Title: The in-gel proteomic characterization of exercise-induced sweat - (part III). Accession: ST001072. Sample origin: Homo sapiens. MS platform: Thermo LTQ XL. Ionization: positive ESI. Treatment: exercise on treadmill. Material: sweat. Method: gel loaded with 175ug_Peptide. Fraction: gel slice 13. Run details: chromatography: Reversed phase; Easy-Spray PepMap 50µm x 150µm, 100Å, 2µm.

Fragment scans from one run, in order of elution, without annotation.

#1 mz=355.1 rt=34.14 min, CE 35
355.2|3; 339.1|3; 338.1|4; 336.9|44;
334.9|3; 327.1|3; 311.1|4; 310.5|3;
285.1|11; 284.5|3; 268.9|2; 267.0|100

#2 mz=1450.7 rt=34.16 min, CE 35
1433.9|45; 1433.0|100; 1432.3|27; 1415.9|16;
1414.9|18; 1406.7|20; 1397.8|6; 1395.4|7;
1388.9|8; 1303.7|6; 1274.6|9; 1222.6|6;
1163.5|18; 1158.6|9; 986.6|5; 890.5|16;
873.4|7; 777.5|45; 759.6|6; 743.2|8;
690.4|13; 633.4|5

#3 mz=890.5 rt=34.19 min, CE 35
873.4|58; 872.3|100; 871.2|14; 870.1|10;
855.4|13; 854.3|31; 846.6|12; 843.8|8;
832.5|12; 828.6|10; 796.2|8; 778.0|8;
777.1|21; 776.0|25; 775.0|8; 759.6|9;
755.1|9; 690.4|30; 681.4|7; 633.5|11;
447.2|17; 390.3|9

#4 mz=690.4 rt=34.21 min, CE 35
681.0|14; 673.4|37; 672.5|100; 671.6|80;
670.1|17; 655.3|44; 654.1|23; 646.9|12;
646.0|17; 645.1|9; 644.2|11; 643.5|8;
630.9|9; 628.3|8; 625.7|7; 618.1|8;
596.9|14; 596.0|21; 575.9|28; 555.1|11;
553.9|9; 447.4|17

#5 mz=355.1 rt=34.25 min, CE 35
355.1|3; 339.2|4; 338.2|3; 336.9|45;
335.1|2; 327.2|3; 319.0|3; 313.9|3;
311.1|7; 308.7|3; 284.9|15; 269.1|3;
267.0|100; 261.0|4

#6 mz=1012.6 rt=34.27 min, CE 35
995.7|44; 994.4|100; 993.5|21; 990.6|12;
966.7|12; 956.2|13; 936.5|13; 899.1|14;
897.6|17; 884.6|14; 779.4|32; 762.6|16;
762.0|14; 751.6|27; 736.3|18; 734.3|15;
666.6|84; 649.3|36; 621.3|18; 567.6|17;
560.5|23; 549.9|23

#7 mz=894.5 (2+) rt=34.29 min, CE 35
1641.9|11; 1230.8|36; 1131.6|29; 1002.6|60;
877.0|30; 875.9|100; 874.1|17; 857.8|36;
850.5|15; 847.7|19; 834.6|11; 831.0|12;
799.8|15; 790.2|11; 787.3|17; 786.3|12;
780.0|14; 768.1|16; 757.6|13; 750.2|20;
707.4|13; 579.4|11

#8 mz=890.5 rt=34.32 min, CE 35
880.9|9; 873.6|38; 872.8|69; 872.0|100;
870.7|21; 869.7|14; 859.8|21; 855.7|9;
854.6|17; 853.7|22; 845.2|13; 843.8|16;
836.7|9; 830.8|9; 813.2|10; 777.3|14;
776.1|33; 775.3|14; 768.2|10; 754.0|18;
690.4|24; 447.2|12

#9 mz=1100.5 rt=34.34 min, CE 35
1085.8|17; 1084.7|17; 1083.4|16; 1082.5|49;
1081.7|100; 1079.7|18; 1066.8|14; 1064.6|18;
1063.9|24; 1061.2|14; 1058.4|17; 1053.7|21;
1040.9|26; 1034.8|14; 1028.4|17; 984.7|19;
927.7|14; 908.3|19; 886.9|17; 801.5|16;
761.3|13; 557.8|15

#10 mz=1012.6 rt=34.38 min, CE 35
995.6|27; 994.7|65; 993.9|63; 991.8|15;
897.7|19; 884.5|19; 866.4|28; 802.5|24;
779.5|39; 762.4|43; 736.4|16; 734.5|25;
689.4|18; 666.5|100; 649.2|62; 638.5|18;
621.5|21; 567.5|31; 560.3|29; 550.2|40;
522.4|16; 453.2|23

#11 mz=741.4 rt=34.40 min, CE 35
724.7|83; 723.9|100; 722.9|81; 722.3|20;
720.9|16; 707.4|23; 706.5|15; 704.8|15;
697.0|13; 694.8|13; 687.0|8; 681.7|18;
681.0|12; 664.5|18; 648.0|9; 647.0|21;
626.9|36; 619.0|11; 604.6|13; 586.9|8;
585.4|8; 567.3|18

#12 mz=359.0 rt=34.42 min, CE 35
358.8|6; 342.0|6; 341.0|100; 340.3|17;
339.1|8; 331.1|5; 330.2|4; 327.0|4;
323.0|7; 318.0|4; 315.0|9; 314.3|3;
313.1|2; 286.9|3; 274.1|2; 271.1|4;
270.1|4; 269.1|3; 265.1|4; 245.2|2;
244.2|3; 227.2|2

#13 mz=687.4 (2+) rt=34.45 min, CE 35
1140.6|7; 1013.6|14; 1012.6|64; 802.5|9;
670.1|23; 669.0|100; 667.1|20; 650.9|20;
648.9|7; 643.1|11; 641.0|11; 627.5|12;
623.9|6; 593.9|13; 592.8|12; 586.9|7;
574.2|7; 573.1|18; 572.1|7; 565.1|8;
551.1|14; 362.3|9

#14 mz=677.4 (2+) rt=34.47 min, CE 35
1034.5|20; 921.2|8; 668.3|17; 660.5|21;
659.9|31; 659.0|100; 656.9|16; 649.0|10;
641.0|29; 633.4|10; 632.6|10; 619.0|29;
584.0|9; 583.1|13; 579.2|16; 575.3|37;
564.5|15; 563.7|29; 562.7|19; 555.0|14;
534.4|8; 449.2|18

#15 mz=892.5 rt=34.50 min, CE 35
875.4|34; 874.2|100; 873.4|27; 864.6|14;
857.7|9; 856.5|15; 855.6|14; 854.0|12;
848.5|10; 847.3|20; 845.9|11; 840.6|8;
831.0|8; 792.3|10; 779.4|9; 778.3|21;
777.6|23; 760.5|9; 755.6|8; 706.5|36;
691.6|9; 656.2|12

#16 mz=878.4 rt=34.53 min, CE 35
861.4|100; 860.5|73; 859.8|5; 850.5|63;
843.5|15; 842.7|6; 833.5|15; 832.7|7;
779.4|13; 765.5|50; 764.8|8; 763.5|8;
761.5|14; 749.5|6; 747.4|6; 692.5|8;
666.3|7; 664.5|9; 651.5|6; 650.5|7;
579.4|6; 551.3|11

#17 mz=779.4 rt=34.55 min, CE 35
762.4|100; 761.4|72; 751.4|38; 744.4|21;
743.4|6; 734.5|16; 733.7|5; 707.5|5;
666.4|38; 665.7|9; 664.4|39; 649.4|6;
648.4|9; 647.4|13; 646.4|7; 636.4|5;
619.4|5; 591.4|5; 551.3|33; 534.3|14;
480.3|24; 437.2|12

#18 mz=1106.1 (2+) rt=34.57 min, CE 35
1809.9|21; 1808.9|30; 1774.9|20; 1660.9|22;
1548.9|57; 1547.8|73; 1433.8|31; 1432.8|60;
1334.8|37; 1333.7|90; 1221.7|23; 1220.6|61;
1092.6|31; 1091.6|100; 1089.1|52; 991.7|42;
957.2|27; 956.5|27; 878.6|63; 779.5|43;
664.4|30; 551.3|18

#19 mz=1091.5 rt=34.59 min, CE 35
1074.7|100; 1073.9|54; 1056.5|20; 945.4|31;
928.5|52; 927.6|23; 920.5|12; 911.4|36;
910.4|26; 874.4|29; 857.5|42; 856.6|15;
840.4|34; 839.3|17; 791.4|19; 786.4|12;
774.6|18; 672.3|24; 663.3|26; 557.4|15;
516.3|20; 403.3|31

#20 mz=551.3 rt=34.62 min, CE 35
534.2|100; 533.2|40; 523.3|29; 516.2|14;
515.2|4; 506.3|12; 505.4|3; 480.2|4;
466.2|2; 438.3|13; 437.2|10; 419.2|2;
409.2|4; 381.2|5; 365.2|4; 363.2|6;
347.3|9; 324.1|4; 306.1|3; 267.1|3;
252.1|22; 249.0|4

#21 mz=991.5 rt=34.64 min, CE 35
974.6|86; 973.7|98; 973.0|12; 963.5|69;
956.6|14; 946.6|15; 945.7|8; 892.6|18;
878.4|100; 876.5|10; 862.5|10; 861.5|11;
860.6|18; 859.9|7; 805.5|11; 779.4|7;
777.5|9; 763.4|10; 761.4|9; 692.5|8;
664.4|11; 551.2|11

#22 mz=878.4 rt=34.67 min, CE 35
861.5|100; 860.5|85; 850.4|63; 843.5|15;
842.7|7; 833.5|16; 832.5|5; 779.4|11;
765.3|59; 763.5|9; 762.4|5; 761.4|16;
749.4|7; 748.4|6; 747.5|5; 692.4|8;
666.3|7; 664.4|12; 650.4|7; 579.3|6;
551.3|12; 480.3|6

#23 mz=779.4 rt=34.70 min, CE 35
762.4|100; 761.4|72; 760.7|7; 751.4|40;
744.4|19; 743.6|8; 734.4|16; 666.4|43;
665.6|6; 664.4|40; 649.4|7; 648.4|8;
647.4|14; 646.4|8; 636.4|8; 619.3|6;
591.3|8; 551.3|35; 534.3|14; 533.5|6;
480.3|28; 437.2|13

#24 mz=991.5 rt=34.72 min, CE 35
974.6|100; 973.5|100; 963.5|76; 956.6|16;
946.5|18; 945.7|7; 892.4|26; 878.4|95;
876.6|9; 862.5|8; 861.5|11; 860.3|26;
854.5|7; 805.4|12; 779.3|9; 777.4|11;
765.4|7; 763.6|9; 761.5|9; 692.4|9;
664.4|14; 551.4|11

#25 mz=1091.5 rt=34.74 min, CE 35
1074.7|100; 1073.7|45; 1072.7|14; 1056.7|13;
945.6|24; 928.4|38; 927.6|17; 911.5|28;
910.5|13; 900.4|12; 874.4|23; 857.5|37;
840.4|28; 839.3|13; 791.4|13; 774.6|17;
727.3|12; 672.3|18; 663.4|20; 557.3|13;
516.3|19; 403.2|25

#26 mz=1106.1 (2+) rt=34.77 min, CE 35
1548.8|33; 1547.8|42; 1433.8|17; 1432.8|37;
1334.7|20; 1333.7|52; 1220.6|35; 1092.7|19;
1091.6|59; 1089.7|42; 1088.7|100; 1087.8|32;
991.6|28; 956.8|32; 928.5|16; 878.6|30;
857.5|16; 805.5|21; 779.3|28; 677.5|16;
664.4|18; 417.3|18

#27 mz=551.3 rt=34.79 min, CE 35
534.3|100; 533.4|53; 532.6|5; 523.3|33;
516.3|14; 515.5|4; 506.3|13; 480.3|4;
466.1|3; 438.2|13; 437.2|11; 419.3|3;
409.2|5; 381.2|5; 365.2|5; 363.2|8;
347.3|8; 324.2|5; 306.2|3; 267.0|3;
252.1|25; 249.2|4

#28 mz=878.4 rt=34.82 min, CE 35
861.5|90; 860.6|100; 859.9|9; 850.5|67;
843.5|19; 842.4|6; 833.4|17; 832.5|7;
779.4|13; 765.4|64; 763.5|9; 761.4|17;
749.5|6; 748.4|6; 692.5|8; 666.3|7;
664.4|12; 651.3|6; 650.4|8; 579.4|7;
551.3|13; 480.3|7

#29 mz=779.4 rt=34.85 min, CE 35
762.4|100; 761.4|78; 751.4|39; 744.4|19;
743.6|7; 734.4|16; 707.5|5; 666.3|45;
664.4|37; 649.3|6; 648.4|7; 647.4|14;
646.4|7; 636.4|6; 619.4|6; 591.3|7;
552.4|5; 551.3|32; 534.3|14; 480.2|24;
437.2|11; 252.2|6

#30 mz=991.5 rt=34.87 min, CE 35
974.6|99; 973.6|89; 973.0|11; 963.5|73;
956.5|14; 946.6|17; 945.7|8; 892.5|24;
878.5|100; 876.6|10; 874.5|7; 862.6|9;
861.4|8; 860.4|20; 805.5|12; 779.4|7;
777.4|12; 763.5|8; 761.5|10; 692.4|9;
664.4|13; 551.4|11

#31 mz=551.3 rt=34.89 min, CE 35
534.3|100; 533.3|39; 532.6|6; 523.2|28;
516.3|12; 515.1|5; 506.3|11; 505.6|3;
480.3|2; 466.3|3; 438.2|10; 437.2|9;
419.3|3; 409.4|3; 381.3|3; 365.3|4;
363.3|8; 347.2|8; 324.2|4; 306.2|4;
252.1|22; 249.2|4

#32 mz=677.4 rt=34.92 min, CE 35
660.4|100; 659.6|59; 659.0|84; 642.4|63;
641.0|16; 583.0|19; 563.2|24; 541.1|19;
530.2|19; 517.4|21; 500.2|20; 472.4|32;
446.2|40; 418.3|17; 417.3|94; 404.1|22;
400.2|30; 375.2|44; 333.3|25; 303.2|32;
257.2|34; 232.1|35

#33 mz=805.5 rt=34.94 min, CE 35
788.5|100; 787.6|55; 786.9|16; 771.5|4;
770.4|4; 769.4|4; 768.8|3; 758.9|2;
691.0|4; 645.4|4; 627.4|3; 557.3|7;
556.3|3; 530.5|3; 417.3|3

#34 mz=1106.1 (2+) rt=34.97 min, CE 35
1809.9|19; 1809.0|30; 1660.9|21; 1548.9|58;
1547.8|58; 1433.8|21; 1432.8|59; 1334.7|39;
1333.7|72; 1220.6|52; 1092.5|29; 1091.6|84;
1089.7|25; 1088.7|100; 1087.5|56; 1070.3|19;
1069.3|22; 991.5|45; 956.7|43; 878.5|53;
779.4|40; 664.4|31

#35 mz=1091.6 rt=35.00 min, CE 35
1074.6|100; 1073.6|42; 1073.0|16; 1056.6|17;
945.5|20; 928.6|41; 927.6|19; 911.4|23;
910.4|15; 874.5|20; 857.4|34; 856.6|12;
840.5|19; 839.5|17; 791.6|18; 774.6|16;
672.4|11; 663.5|22; 557.3|10; 516.4|16;
403.4|24; 387.1|10

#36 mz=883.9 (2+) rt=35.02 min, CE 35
1348.6|17; 1330.5|25; 1087.4|12; 1018.5|25;
1000.3|44; 975.6|11; 866.2|74; 865.2|25;
862.4|38; 860.3|13; 857.2|9; 853.3|9;
842.1|9; 804.1|11; 777.5|59; 774.3|11;
749.4|100; 731.4|9; 690.5|24; 662.4|26;
447.3|13; 419.3|23

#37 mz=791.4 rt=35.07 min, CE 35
777.5|6; 774.5|100; 773.5|47; 772.4|5;
769.5|2; 759.0|2; 757.5|3; 756.4|3;
755.5|5; 690.4|2; 677.0|3; 645.4|4;
628.4|3; 627.5|2; 557.3|12; 556.2|2

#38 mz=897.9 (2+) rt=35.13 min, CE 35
1567.7|5; 1348.7|8; 1330.5|14; 1105.4|7;
1087.4|12; 1018.3|15; 1003.6|13; 1000.5|42;
982.4|5; 887.5|5; 880.2|29; 872.5|8;
871.3|5; 869.3|6; 792.3|4; 778.4|6;
777.4|100; 774.3|10; 759.5|5; 690.4|43;
633.4|15; 447.3|20

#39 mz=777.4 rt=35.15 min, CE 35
760.5|70; 759.5|100; 747.4|8; 742.4|17;
741.4|15; 733.5|11; 724.4|5; 716.4|10;
715.4|14; 698.5|6; 690.5|7; 642.4|4;
633.4|35; 630.5|4; 603.3|6; 586.3|13;
585.3|9; 568.2|6; 447.3|27; 390.3|8;
373.2|4; 276.3|10

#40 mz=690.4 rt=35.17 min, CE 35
673.4|79; 672.4|100; 655.4|89; 654.5|21;
646.5|13; 645.9|6; 644.5|4; 638.4|4;
637.3|10; 633.4|9; 629.3|13; 628.3|21;
611.4|9; 516.3|6; 499.4|6; 498.3|9;
471.3|6; 447.3|50; 412.3|5; 390.2|12;
373.3|5; 276.2|18

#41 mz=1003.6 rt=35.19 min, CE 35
986.6|77; 985.7|87; 985.0|15; 968.6|23;
967.6|13; 959.6|9; 958.6|5; 942.6|6;
941.7|11; 890.6|7; 868.5|5; 856.6|5;
829.6|5; 812.4|8; 811.4|9; 777.5|100;
760.5|9; 759.4|16; 690.4|28; 633.5|16;
447.3|25; 390.3|5

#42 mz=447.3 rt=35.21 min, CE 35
430.3|76; 429.2|100; 412.3|68; 411.4|16;
403.2|36; 401.3|11; 395.3|47; 394.3|14;
390.5|6; 386.3|12; 385.3|25; 384.6|5;
373.3|10; 368.4|28; 356.2|6; 276.3|56;
273.2|5; 258.2|10; 241.1|5; 232.1|5;
227.0|4; 175.1|51

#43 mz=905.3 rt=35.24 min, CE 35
887.4|100; 886.6|12; 877.4|4; 869.4|7;
860.2|2; 859.1|2; 842.1|2; 834.5|4;
816.3|3; 758.2|3; 747.2|2

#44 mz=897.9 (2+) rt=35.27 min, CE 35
1348.5|10; 1331.5|7; 1330.5|15; 1105.5|6;
1087.5|11; 1018.4|16; 1003.7|10; 1001.5|12;
1000.5|38; 887.4|6; 880.6|20; 880.0|14;
873.5|5; 872.5|7; 869.3|6; 778.5|23;
777.5|100; 774.4|6; 691.4|9; 690.4|38;
633.5|12; 447.3|23

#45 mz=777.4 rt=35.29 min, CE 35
760.4|68; 759.4|100; 747.5|9; 742.5|17;
741.4|16; 733.5|10; 724.4|6; 716.5|9;
715.4|15; 698.3|6; 690.5|6; 642.3|4;
633.5|31; 630.4|5; 603.4|6; 586.3|14;
585.3|8; 568.3|6; 567.3|4; 447.3|26;
390.3|8; 276.2|9

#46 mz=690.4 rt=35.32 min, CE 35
673.4|74; 672.4|85; 671.8|25; 655.4|100;
654.4|18; 646.4|18; 637.5|8; 633.3|9;
629.3|12; 628.3|22; 611.5|9; 600.4|5;
516.3|8; 499.3|6; 498.2|7; 481.3|5;
471.2|5; 447.4|49; 430.3|6; 390.3|13;
373.3|6; 276.2|16

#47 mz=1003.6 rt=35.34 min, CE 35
986.6|79; 985.5|100; 973.8|4; 968.6|20;
967.6|13; 959.5|8; 958.7|5; 950.6|5;
942.7|6; 941.8|8; 890.6|8; 868.6|4;
829.5|5; 812.5|7; 811.4|7; 777.5|89;
760.4|6; 759.4|17; 690.5|28; 633.5|17;
447.3|24; 390.2|5

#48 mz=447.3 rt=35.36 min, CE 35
430.3|73; 429.2|100; 412.2|55; 411.1|10;
403.1|35; 401.2|6; 395.3|41; 394.1|13;
390.2|8; 386.2|10; 385.2|27; 373.2|9;
368.3|20; 367.6|4; 356.2|5; 353.0|5;
325.0|6; 276.2|48; 258.2|10; 241.2|5;
232.2|4; 175.1|45

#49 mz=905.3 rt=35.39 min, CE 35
887.3|100; 877.3|3; 869.4|8; 859.4|2;
841.8|4; 838.4|3; 834.5|3; 816.4|2;
791.1|2; 758.0|2

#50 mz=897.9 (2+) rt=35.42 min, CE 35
1567.7|4; 1348.6|10; 1330.5|15; 1144.5|5;
1105.5|6; 1087.5|12; 1018.4|16; 1003.6|12;
1000.4|42; 982.4|6; 887.3|5; 880.6|9;
880.0|22; 872.6|5; 869.4|6; 831.1|22;
777.4|100; 774.3|7; 759.5|5; 690.5|36;
633.4|12; 447.3|20

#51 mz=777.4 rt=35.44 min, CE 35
760.5|75; 759.5|100; 758.8|13; 747.4|9;
742.4|19; 741.4|18; 733.5|12; 732.6|4;
724.4|6; 716.4|9; 715.4|14; 698.4|6;
690.5|8; 633.4|32; 630.4|5; 603.3|7;
586.3|14; 585.3|8; 568.2|6; 447.3|26;
390.3|9; 276.3|12

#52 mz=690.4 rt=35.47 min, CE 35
673.5|74; 672.5|100; 671.7|23; 655.4|95;
654.5|25; 646.5|18; 645.5|6; 644.3|6;
637.2|10; 633.3|9; 629.3|9; 628.4|13;
611.5|8; 575.9|5; 516.2|7; 499.4|5;
498.4|7; 481.3|5; 471.3|6; 447.4|47;
390.3|10; 276.2|17

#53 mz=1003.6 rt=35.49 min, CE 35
986.6|87; 985.7|98; 985.1|33; 968.6|26;
967.6|18; 959.7|8; 950.5|6; 942.6|7;
941.6|12; 890.5|9; 856.6|7; 829.3|7;
812.4|9; 811.4|9; 777.5|100; 776.8|8;
760.5|7; 759.5|16; 690.4|34; 633.4|20;
447.3|29; 390.2|6

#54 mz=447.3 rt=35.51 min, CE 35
430.3|67; 429.2|100; 428.6|13; 419.1|5;
412.3|54; 411.2|13; 403.2|34; 401.2|8;
395.3|34; 394.3|9; 390.3|9; 386.3|13;
385.3|22; 373.1|9; 368.2|21; 356.3|6;
353.0|6; 333.0|5; 325.0|8; 276.2|44;
258.1|8; 175.2|47

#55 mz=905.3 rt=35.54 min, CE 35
887.3|100; 877.4|4; 869.3|9; 860.3|3;
859.1|2; 841.8|3; 838.2|2; 834.3|3;
816.2|3; 758.2|2

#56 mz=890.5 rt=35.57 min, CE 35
873.5|51; 872.6|100; 871.6|22; 860.3|5;
855.6|16; 854.6|14; 854.0|6; 846.6|10;
844.6|5; 829.5|5; 828.4|10; 811.5|5;
778.5|14; 777.4|37; 776.2|8; 760.4|6;
759.4|7; 699.4|6; 690.4|44; 633.4|17;
447.3|22; 390.3|5

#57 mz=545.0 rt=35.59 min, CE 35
528.1|5; 527.1|18; 526.3|13; 524.9|3;
509.0|4; 501.1|3; 451.1|3; 386.0|3;
385.0|4; 384.0|100; 356.0|64; 183.9|5

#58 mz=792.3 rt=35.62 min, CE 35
775.5|18; 774.4|100; 773.6|30; 764.4|2;
756.2|9; 645.4|3; 558.5|2; 557.3|6

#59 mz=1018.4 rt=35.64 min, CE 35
1001.5|3; 1000.5|100; 999.8|31; 998.1|2;
991.7|2; 990.6|6; 983.4|3; 982.3|15;
973.4|2; 972.4|3; 947.6|4; 929.3|5;
905.3|3; 904.0|2; 887.3|5; 871.3|4;
860.5|3; 842.3|2; 800.6|3; 774.5|4;
773.6|3; 731.4|2

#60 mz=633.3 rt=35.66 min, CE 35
616.4|83; 615.6|100; 614.8|83; 613.0|13;
598.5|26; 597.3|31; 590.3|9; 589.4|25;
588.8|13; 572.4|7; 571.3|23; 556.9|7;
554.4|11; 538.9|19; 519.0|13; 496.9|12;
447.3|31; 390.3|19; 373.2|12; 372.5|8;
358.2|9; 276.1|20

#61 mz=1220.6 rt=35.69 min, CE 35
1203.7|16; 1202.6|100; 1201.6|7; 1185.6|10;
1185.0|4; 1091.5|4; 1074.5|4; 1057.5|4;
1039.9|3; 986.5|4; 985.5|15; 969.5|3;
951.6|3; 801.4|3; 800.4|4; 791.4|5;
774.6|4; 687.3|13; 670.3|3; 669.4|4;
663.4|4; 516.3|5

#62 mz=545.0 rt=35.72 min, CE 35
528.1|3; 527.1|22; 526.3|15; 525.2|3;
517.2|2; 509.1|5; 502.1|2; 501.0|3;
500.1|2; 486.0|2; 451.1|4; 450.2|2;
431.2|4; 385.9|4; 384.9|4; 384.0|100;
357.0|3; 356.0|64; 184.1|3

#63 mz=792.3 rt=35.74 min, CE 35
775.5|18; 774.5|100; 773.7|29; 757.4|2;
756.4|6; 755.6|3; 645.2|3; 628.3|2;
557.3|4
